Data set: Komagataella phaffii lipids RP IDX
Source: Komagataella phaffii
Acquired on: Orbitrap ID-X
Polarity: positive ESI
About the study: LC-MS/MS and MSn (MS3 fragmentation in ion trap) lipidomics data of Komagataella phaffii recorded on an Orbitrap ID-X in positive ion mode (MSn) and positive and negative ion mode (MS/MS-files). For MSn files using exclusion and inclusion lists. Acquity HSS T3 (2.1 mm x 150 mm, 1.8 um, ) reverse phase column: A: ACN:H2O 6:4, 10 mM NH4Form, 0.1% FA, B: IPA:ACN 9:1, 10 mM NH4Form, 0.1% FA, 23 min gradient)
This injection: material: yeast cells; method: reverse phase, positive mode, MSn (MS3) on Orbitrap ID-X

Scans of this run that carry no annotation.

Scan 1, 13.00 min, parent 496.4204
- [283.136, 100]
- [375.237, 43]
- [133.082, 31]
- [89.043, 31]
- [479.440, 29]
- [177.189, 27]
- [218.925, 18]
- [251.088, 15]
- [284.008, 13]
- [105.133, 12]
- [364.800, 12]
- [239.168, 12]
- [282.731, 11]
- [301.942, 10]

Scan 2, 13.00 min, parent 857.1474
- [720.903, 100]
- [788.877, 55]
- [769.389, 42]
- [585.037, 24]
- [362.841, 24]
- [652.853, 23]
- [620.927, 20]
- [448.681, 20]
- [430.859, 18]
- [463.227, 17]
- [428.885, 17]
- [594.833, 14]
- [662.820, 14]
- [840.314, 13]

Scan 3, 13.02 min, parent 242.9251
- [174.950, 100]
- [106.922, 20]
- [183.100, 13]
- [201.956, 5]
- [201.024, 4]

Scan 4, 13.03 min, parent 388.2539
- [128.993, 100]
- [371.350, 76]
- [147.045, 67]
- [111.051, 66]
- [133.019, 42]
- [88.928, 42]
- [252.818, 15]
- [264.804, 12]
- [147.827, 12]
- [241.270, 11]
- [101.069, 10]
- [299.086, 10]
- [259.317, 10]
- [177.167, 10]

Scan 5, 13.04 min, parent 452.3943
- [239.176, 100]
- [227.080, 58]
- [133.039, 42]
- [89.098, 27]
- [177.129, 27]
- [163.061, 16]
- [435.287, 15]
- [238.835, 14]
- [249.183, 11]
- [318.170, 11]
- [208.905, 9]
- [317.395, 9]
- [151.098, 9]
- [434.651, 8]

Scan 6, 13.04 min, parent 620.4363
- [277.285, 100]
- [321.157, 78]
- [603.500, 74]
- [88.989, 63]
- [219.256, 55]
- [358.040, 55]
- [210.965, 55]
- [603.058, 53]
- [130.850, 51]
- [177.044, 47]
- [239.248, 46]
- [264.866, 40]
- [163.011, 31]
- [233.135, 30]

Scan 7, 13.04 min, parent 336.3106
- [151.065, 100]
- [89.054, 38]
- [133.077, 18]
- [319.259, 13]

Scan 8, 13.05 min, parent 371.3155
- [128.964, 100]
- [147.048, 89]
- [111.071, 56]
- [101.116, 26]
- [70.962, 10]
- [236.081, 8]
- [259.059, 6]

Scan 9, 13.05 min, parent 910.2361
- [355.047, 100]
- [284.989, 57]
- [356.995, 52]
- [356.167, 40]
- [372.199, 24]
- [584.735, 22]
- [447.117, 20]
- [371.142, 19]
- [504.892, 17]
- [223.186, 17]
- [359.036, 17]
- [340.672, 17]
- [679.246, 17]
- [610.106, 16]

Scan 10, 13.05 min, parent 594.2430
- [354.917, 100]
- [221.170, 74]
- [295.175, 56]
- [371.166, 50]
- [132.903, 36]
- [517.100, 36]
- [222.923, 34]
- [224.775, 27]
- [313.217, 20]
- [322.757, 17]
- [265.024, 14]
- [253.162, 13]
- [135.117, 13]
- [177.146, 13]

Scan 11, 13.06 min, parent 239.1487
- [89.036, 100]
- [133.013, 40]
- [162.952, 10]
- [91.042, 8]
- [119.036, 8]
- [221.265, 5]
- [203.213, 5]

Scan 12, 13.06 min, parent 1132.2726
- [355.089, 100]
- [356.132, 59]
- [284.984, 52]
- [358.776, 44]
- [430.145, 40]
- [224.988, 33]
- [373.976, 28]
- [282.118, 26]
- [421.133, 19]
- [300.857, 19]
- [609.974, 17]
- [223.131, 14]
- [226.984, 11]
- [239.830, 11]

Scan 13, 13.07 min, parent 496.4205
- [283.168, 100]
- [89.005, 25]
- [479.444, 19]
- [177.052, 11]
- [195.006, 8]
- [400.274, 6]
- [273.101, 6]
- [451.328, 6]
- [132.947, 6]
- [230.166, 5]
- [427.959, 5]
- [375.210, 5]
- [224.905, 4]

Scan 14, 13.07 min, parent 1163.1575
- [1041.116, 100]
- [1129.181, 25]
- [1057.021, 13]
- [1040.719, 8]
- [1039.082, 7]
- [1040.278, 5]
- [1041.730, 5]
- [953.063, 4]

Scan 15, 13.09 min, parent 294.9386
- [90.988, 100]
- [158.895, 84]
- [227.031, 16]
- [171.970, 11]
- [171.104, 9]
- [146.908, 5]
- [161.081, 4]
- [277.089, 4]
- [278.079, 4]

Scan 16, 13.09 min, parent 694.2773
- [355.098, 100]
- [371.218, 27]
- [284.993, 21]
- [298.876, 20]
- [551.109, 17]
- [223.146, 17]
- [444.747, 13]
- [529.276, 13]
- [370.914, 12]
- [296.807, 12]
- [298.351, 12]
- [607.289, 12]
- [662.027, 10]
- [422.993, 10]

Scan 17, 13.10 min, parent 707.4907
- [607.347, 100]
- [663.396, 81]
- [496.166, 58]
- [551.706, 36]
- [495.052, 27]
- [551.254, 21]
- [552.204, 19]
- [639.462, 15]
- [608.793, 14]
- [90.952, 14]
- [646.755, 13]
- [550.608, 11]
- [485.788, 10]

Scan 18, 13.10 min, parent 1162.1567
- [1040.179, 100]
- [863.874, 53]
- [952.086, 30]
- [474.866, 26]
- [460.892, 26]
- [238.807, 22]
- [476.964, 21]
- [774.830, 20]
- [788.936, 20]
- [359.162, 18]
- [536.870, 17]
- [760.937, 17]
- [1039.838, 15]
- [661.497, 15]

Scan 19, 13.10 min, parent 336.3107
- [151.077, 100]
- [89.075, 33]
- [258.247, 15]
- [319.103, 14]
- [257.870, 12]
- [158.948, 7]
- [171.085, 7]
- [123.038, 6]
- [292.152, 6]
- [219.241, 6]

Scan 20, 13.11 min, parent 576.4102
- [559.293, 100]
- [304.936, 71]
- [209.104, 55]
- [133.005, 33]
- [559.675, 32]
- [447.260, 29]
- [89.011, 20]
- [165.105, 20]
- [148.933, 18]
- [515.296, 15]
- [412.072, 15]
- [86.880, 15]
- [321.355, 15]
- [258.886, 14]

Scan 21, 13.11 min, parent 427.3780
- [128.993, 100]
- [203.244, 82]
- [185.122, 67]
- [85.042, 54]
- [111.070, 53]
- [175.072, 43]
- [139.139, 42]
- [269.046, 31]
- [385.875, 20]
- [233.226, 17]
- [258.995, 15]
- [165.029, 11]

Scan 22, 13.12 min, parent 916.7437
- [309.206, 100]
- [418.945, 10]
- [580.744, 10]
- [441.487, 8]
- [569.009, 8]
- [304.869, 7]
- [894.879, 7]
- [463.676, 5]
- [596.364, 5]
- [111.145, 4]

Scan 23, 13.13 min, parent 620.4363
- [603.405, 100]
- [89.127, 70]
- [133.057, 69]
- [233.117, 42]
- [416.919, 40]
- [177.116, 37]
- [493.037, 33]
- [277.095, 33]
- [239.098, 32]
- [87.093, 31]
- [289.091, 23]
- [309.029, 21]
- [226.125, 16]
- [403.285, 16]

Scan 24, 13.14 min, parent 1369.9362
- [663.408, 100]
- [551.371, 62]
- [607.488, 44]
- [708.624, 37]
- [707.430, 18]
- [663.879, 12]
- [495.236, 11]
- [664.532, 10]
- [552.130, 8]
- [496.177, 6]

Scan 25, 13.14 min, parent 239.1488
- [89.032, 100]
- [133.028, 58]
- [198.118, 21]
- [165.196, 19]
- [109.069, 17]
- [197.186, 14]
- [221.079, 12]
- [221.747, 12]
- [183.972, 11]
- [91.079, 11]
- [163.056, 10]
- [122.978, 8]
- [160.896, 8]
- [134.179, 8]

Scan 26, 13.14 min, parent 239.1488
- [133.040, 100]
- [89.083, 44]
- [177.084, 30]
- [151.075, 13]
- [195.105, 10]
- [220.963, 9]
- [119.123, 6]
- [162.991, 5]
- [222.080, 4]

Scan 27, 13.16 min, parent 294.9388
- [90.950, 100]
- [158.846, 78]
- [171.007, 19]
- [227.103, 18]
- [159.189, 9]
- [253.236, 8]
- [172.210, 7]
- [212.162, 6]
- [58.979, 5]

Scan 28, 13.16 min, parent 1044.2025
- [906.079, 100]
- [729.866, 99]
- [818.045, 73]
- [742.988, 70]
- [239.049, 69]
- [744.129, 67]
- [221.041, 53]
- [728.993, 47]
- [832.225, 46]
- [655.909, 42]
- [669.877, 40]
- [609.807, 37]
- [149.048, 36]
- [535.905, 33]

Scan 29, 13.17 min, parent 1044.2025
- [906.062, 100]
- [817.992, 82]
- [743.973, 47]
- [832.045, 33]
- [239.094, 27]
- [816.992, 26]
- [742.970, 16]
- [831.044, 13]
- [221.084, 13]
- [167.055, 13]
- [994.126, 12]
- [684.007, 12]
- [609.991, 12]
- [728.919, 12]

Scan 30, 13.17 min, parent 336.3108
- [151.076, 100]
- [88.997, 24]
- [133.146, 15]
- [107.065, 7]
- [85.053, 5]
- [296.082, 5]

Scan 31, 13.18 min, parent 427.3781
- [128.973, 100]
- [110.944, 64]
- [202.881, 44]
- [205.072, 34]
- [409.359, 33]
- [381.057, 32]
- [203.228, 29]
- [283.286, 26]
- [148.887, 18]
- [254.055, 18]
- [161.112, 12]

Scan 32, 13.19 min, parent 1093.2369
- [506.762, 100]
- [810.520, 93]
- [227.167, 73]
- [430.885, 45]
- [711.193, 45]
- [943.298, 44]
- [346.891, 38]
- [296.993, 38]
- [713.691, 31]
- [223.905, 27]
- [295.197, 26]
- [227.754, 25]
- [260.745, 19]

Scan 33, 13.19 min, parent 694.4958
- [663.457, 100]
- [551.354, 47]
- [495.268, 44]
- [607.366, 39]
- [663.800, 15]
- [607.854, 9]
- [422.969, 7]
- [218.870, 7]
- [664.448, 7]
- [550.881, 6]
- [362.751, 6]
- [226.861, 6]

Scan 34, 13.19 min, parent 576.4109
- [559.479, 100]
- [277.201, 67]
- [133.151, 64]
- [557.997, 31]
- [165.068, 28]
- [403.283, 27]
- [233.289, 26]
- [130.863, 23]
- [447.073, 20]
- [227.062, 17]
- [447.833, 16]
- [293.774, 14]
- [313.223, 13]
- [194.912, 12]

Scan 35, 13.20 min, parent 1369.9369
- [663.510, 100]
- [607.457, 51]
- [708.580, 49]
- [551.409, 35]
- [495.278, 20]
- [707.572, 14]
- [664.587, 9]

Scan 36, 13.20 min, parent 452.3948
- [239.147, 100]
- [133.117, 36]
- [89.033, 28]
- [227.177, 20]
- [317.235, 15]
- [435.337, 15]
- [163.021, 9]
- [273.011, 8]
- [85.100, 7]
- [155.024, 7]
- [270.790, 6]
- [377.320, 6]
- [120.935, 5]
- [144.929, 5]

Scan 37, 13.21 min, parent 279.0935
- [223.009, 100]
- [148.955, 89]
- [251.044, 33]
- [218.791, 24]
- [195.097, 21]
- [200.953, 16]
- [219.215, 11]
- [165.023, 6]
- [220.062, 6]
- [80.983, 6]
- [202.215, 5]
- [171.181, 5]
- [205.022, 4]

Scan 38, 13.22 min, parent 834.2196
- [173.190, 100]
- [355.146, 61]
- [355.991, 37]
- [430.111, 30]
- [430.914, 24]
- [298.913, 22]
- [536.022, 20]
- [623.273, 19]
- [371.036, 18]
- [167.192, 17]
- [297.185, 16]
- [175.010, 15]
- [223.258, 13]
- [489.893, 13]

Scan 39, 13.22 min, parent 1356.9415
- [663.472, 100]
- [607.461, 42]
- [495.116, 21]
- [664.716, 12]
- [663.017, 10]
- [551.376, 10]
- [678.911, 8]
- [430.840, 8]
- [242.727, 6]
- [1221.513, 6]
- [552.024, 6]
- [1058.172, 6]
- [1216.669, 5]
- [662.362, 5]

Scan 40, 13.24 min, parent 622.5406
- [587.682, 100]
- [325.210, 62]
- [337.324, 50]
- [323.254, 16]
- [325.778, 12]
- [339.299, 9]
- [605.644, 9]
- [336.674, 7]
- [111.097, 7]
- [416.857, 6]
- [578.293, 6]
- [263.176, 5]
- [419.317, 5]
- [253.127, 5]

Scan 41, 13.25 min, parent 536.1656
- [298.942, 100]
- [281.036, 89]
- [503.213, 78]
- [414.985, 38]
- [299.327, 23]
- [519.121, 22]
- [415.326, 14]
- [298.020, 9]
- [149.179, 9]
- [344.691, 8]
- [518.239, 7]
- [400.008, 6]
- [358.381, 6]
- [89.073, 5]

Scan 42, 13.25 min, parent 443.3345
- [315.180, 100]
- [427.353, 49]
- [202.924, 19]
- [133.086, 18]
- [277.122, 13]
- [203.226, 12]
- [89.029, 12]
- [120.996, 11]
- [164.940, 11]
- [84.971, 9]
- [147.020, 9]
- [177.168, 8]
- [128.952, 8]
- [409.190, 8]

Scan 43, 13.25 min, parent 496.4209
- [283.118, 100]
- [133.019, 73]
- [375.112, 32]
- [88.952, 27]
- [479.132, 21]
- [105.092, 18]
- [72.939, 17]
- [342.736, 14]
- [189.072, 13]
- [158.981, 9]
- [226.238, 7]
- [452.474, 7]
- [478.665, 6]
- [141.004, 6]

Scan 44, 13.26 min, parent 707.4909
- [663.442, 100]
- [607.630, 98]
- [495.224, 76]
- [552.494, 55]
- [664.360, 52]
- [551.339, 51]
- [608.477, 43]
- [608.779, 38]
- [607.251, 35]
- [609.142, 20]
- [496.450, 18]
- [389.189, 17]
- [633.404, 17]
- [663.928, 16]

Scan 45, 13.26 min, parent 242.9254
- [107.015, 100]
- [177.860, 53]
- [201.236, 28]
- [174.834, 23]
- [183.115, 19]
- [211.121, 14]
- [217.792, 13]
- [224.942, 12]
- [164.878, 11]
- [91.002, 11]
- [225.272, 10]
- [226.241, 9]
- [89.056, 9]
- [172.084, 9]

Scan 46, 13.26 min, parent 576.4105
- [559.435, 100]
- [277.305, 44]
- [133.103, 43]
- [89.100, 35]
- [447.119, 29]
- [233.233, 22]
- [176.837, 18]
- [459.769, 14]
- [175.194, 11]
- [514.706, 11]
- [277.812, 11]
- [304.806, 10]
- [479.393, 10]
- [218.898, 10]

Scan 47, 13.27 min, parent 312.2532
- [183.112, 100]
- [121.124, 29]
- [89.072, 18]
- [90.893, 10]
- [102.962, 5]
- [277.103, 4]
- [73.015, 4]
- [294.139, 4]

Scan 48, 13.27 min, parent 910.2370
- [355.128, 100]
- [355.901, 46]
- [685.464, 39]
- [787.116, 34]
- [549.064, 29]
- [556.295, 29]
- [611.019, 28]
- [433.112, 28]
- [221.108, 26]
- [222.120, 24]
- [398.144, 23]
- [446.993, 21]
- [299.055, 21]
- [461.256, 21]

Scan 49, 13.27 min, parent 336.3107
- [151.070, 100]
- [89.041, 30]
- [319.105, 21]
- [154.915, 8]
- [267.793, 5]
- [285.919, 5]
- [115.012, 4]

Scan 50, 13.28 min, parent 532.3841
- [515.367, 100]
- [133.068, 58]
- [277.247, 54]
- [321.323, 25]
- [177.024, 20]
- [515.827, 19]
- [259.818, 17]
- [403.467, 16]
- [315.154, 12]
- [233.124, 12]
- [209.205, 10]
- [472.145, 9]
- [121.097, 9]
- [259.151, 9]

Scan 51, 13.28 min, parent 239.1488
- [88.974, 100]
- [133.065, 44]
- [163.103, 28]
- [91.031, 14]
- [220.976, 12]
- [119.086, 10]
- [196.936, 7]
- [164.075, 6]
- [193.095, 5]

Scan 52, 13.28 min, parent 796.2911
- [429.056, 100]
- [355.018, 44]
- [359.055, 25]
- [340.869, 17]
- [355.369, 15]
- [221.049, 14]
- [447.205, 13]
- [280.917, 12]
- [651.232, 11]
- [359.361, 10]
- [723.352, 9]
- [609.358, 9]
- [285.204, 9]
- [320.660, 9]

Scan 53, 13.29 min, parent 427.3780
- [202.913, 100]
- [129.060, 81]
- [203.260, 70]
- [269.198, 60]
- [130.018, 40]
- [222.864, 37]
- [383.050, 33]
- [325.164, 29]
- [391.077, 28]
- [100.859, 27]
- [84.909, 22]
- [185.196, 22]
- [132.881, 20]
- [110.948, 19]

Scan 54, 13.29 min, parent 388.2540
- [129.080, 100]
- [147.045, 66]
- [133.128, 12]
- [177.143, 12]
- [328.074, 7]
- [225.953, 6]
- [283.167, 5]

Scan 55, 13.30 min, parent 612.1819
- [357.051, 100]
- [355.107, 59]
- [356.141, 34]
- [221.117, 14]
- [285.029, 11]
- [299.050, 10]
- [301.124, 10]
- [287.047, 10]
- [421.054, 7]
- [417.067, 6]
- [286.115, 6]
- [223.103, 6]
- [402.953, 6]
- [280.927, 6]

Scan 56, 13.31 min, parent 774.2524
- [429.086, 100]
- [519.127, 82]
- [502.965, 31]
- [593.074, 28]
- [281.191, 27]
- [757.515, 26]
- [415.023, 23]
- [341.048, 21]
- [445.061, 18]
- [605.579, 16]
- [371.124, 15]
- [705.992, 14]
- [488.995, 12]
- [503.327, 12]

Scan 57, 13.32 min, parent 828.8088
- [692.847, 100]
- [624.881, 46]
- [760.714, 45]
- [761.104, 25]
- [556.869, 23]
- [420.940, 14]
- [702.668, 7]
- [752.080, 7]
- [488.896, 6]
- [793.660, 6]
- [625.461, 6]
- [693.356, 6]
- [430.992, 5]
- [768.731, 5]

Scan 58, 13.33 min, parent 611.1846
- [356.067, 100]
- [355.127, 65]
- [221.086, 17]
- [222.139, 11]
- [285.043, 10]
- [299.070, 9]
- [286.007, 8]
- [416.084, 8]
- [300.062, 8]
- [281.057, 7]
- [282.054, 6]
- [239.054, 5]
- [402.032, 5]
- [149.026, 5]

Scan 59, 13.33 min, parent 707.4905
- [663.433, 100]
- [551.318, 89]
- [607.374, 74]
- [495.283, 39]
- [664.465, 17]
- [609.620, 17]
- [301.742, 16]
- [227.905, 16]
- [216.819, 15]
- [435.923, 13]
- [552.620, 12]
- [553.480, 12]
- [344.016, 12]
- [132.971, 10]

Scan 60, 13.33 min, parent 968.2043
- [355.077, 100]
- [298.964, 40]
- [284.894, 26]
- [371.119, 24]
- [415.099, 22]
- [460.845, 19]
- [563.081, 18]
- [445.028, 16]
- [149.025, 16]
- [669.299, 14]
- [341.069, 12]
- [429.246, 12]
- [358.916, 12]
- [579.033, 11]
